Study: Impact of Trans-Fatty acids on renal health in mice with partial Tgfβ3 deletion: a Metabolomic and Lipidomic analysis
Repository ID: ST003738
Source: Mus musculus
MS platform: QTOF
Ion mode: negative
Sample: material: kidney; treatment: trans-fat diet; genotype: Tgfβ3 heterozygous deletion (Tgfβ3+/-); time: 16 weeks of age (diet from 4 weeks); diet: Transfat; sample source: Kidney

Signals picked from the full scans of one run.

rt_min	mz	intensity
17.91	773.542	1.1e3
17.93	817.401	1.9e3
17.93	327.184	1.2e3
17.94	1030.933	1.0e3
17.94	170.987	9.9e2
17.96	710.630	1.6e3
17.96	781.589	1.1e3
17.98	968.635	1.8e3
17.98	1070.701	1.6e3
17.98	842.668	1.3e3
17.98	150.009	9.5e2
17.99	977.588	2.1e3
17.99	863.683	1.5e3
17.99	845.667	1.4e3
18.01	874.697	2.4e3
18.01	962.606	1.4e3
18.01	1035.619	1.3e3
18.03	755.578	1.5e3
18.03	821.629	1.4e3
18.03	836.633	1.1e3
18.04	771.638	1.8e3
18.04	861.671	1.1e3
18.06	999.570	1.2e3
18.08	1050.150	3.8e3
18.08	967.633	3.7e3
18.08	754.575	3.3e3
18.08	976.585	2.7e3
18.08	780.584	2.4e3
18.09	1018.740	2.8e3
18.09	252.997	1.4e3
18.09	773.587	9.9e2
18.11	979.592	1.3e3
18.11	137.899	1.2e3
18.11	311.962	1.1e3
18.13	867.630	2.5e3
18.13	1023.179	9.8e2
18.14	901.651	2.0e3
18.14	1019.743	1.8e3
18.14	198.892	1.0e3
18.16	1052.149	3.3e3
18.16	265.972	2.0e3
18.16	105.014	2.0e3
18.18	1043.120	1.3e3
18.18	772.583	1.3e3
18.18	243.890	1.2e3
18.18	961.615	1.0e3
18.19	1027.127	1.1e3
18.21	968.101	1.1e3
18.23	872.682	2.1e3
18.23	830.093	1.2e3
18.23	1044.118	9.7e2
18.24	1039.153	1.1e3
18.26	680.057	2.6e3
18.26	1041.125	1.7e3
18.26	150.962	1.2e3
18.26	449.971	1.0e3
18.28	974.619	2.5e3
18.28	776.428	2.0e3
18.28	826.677	1.1e3
18.28	378.919	1.0e3
18.29	766.400	1.4e3
18.29	650.965	1.2e3
18.29	90.998	1.1e3
18.29	963.141	9.4e2
18.31	130.889	1.1e3
18.31	381.232	9.6e2
18.33	310.964	1.9e3
18.33	180.918	1.6e3
18.33	868.637	1.0e3
18.34	236.951	1.1e3
18.36	258.917	1.1e3
18.38	793.541	1.0e3
18.39	836.473	3.9e3
18.39	781.521	2.6e3
18.39	812.464	2.6e3
18.39	822.494	1.9e3
18.41	698.629	1.2e3
18.41	763.527	1.1e3
18.43	748.541	2.0e3
18.44	656.575	2.9e3
18.44	734.591	1.6e3
18.44	751.542	1.1e3
18.46	683.594	3.8e3
18.46	620.599	1.7e3
18.46	736.570	9.5e2
18.48	745.466	1.4e3
18.48	831.520	1.0e3
18.49	833.511	1.2e3
18.51	850.445	1.5e3
18.51	860.474	1.1e3
18.53	750.406	1.0e3
18.53	790.547	9.7e2
18.54	840.417	1.4e3
18.56	819.631	1.1e3
18.58	608.038	1.2e3
18.58	1026.128	1.2e3
18.58	814.100	9.7e2
18.58	672.028	9.5e2
18.59	1096.195	1.3e3
18.59	68.996	1.0e3
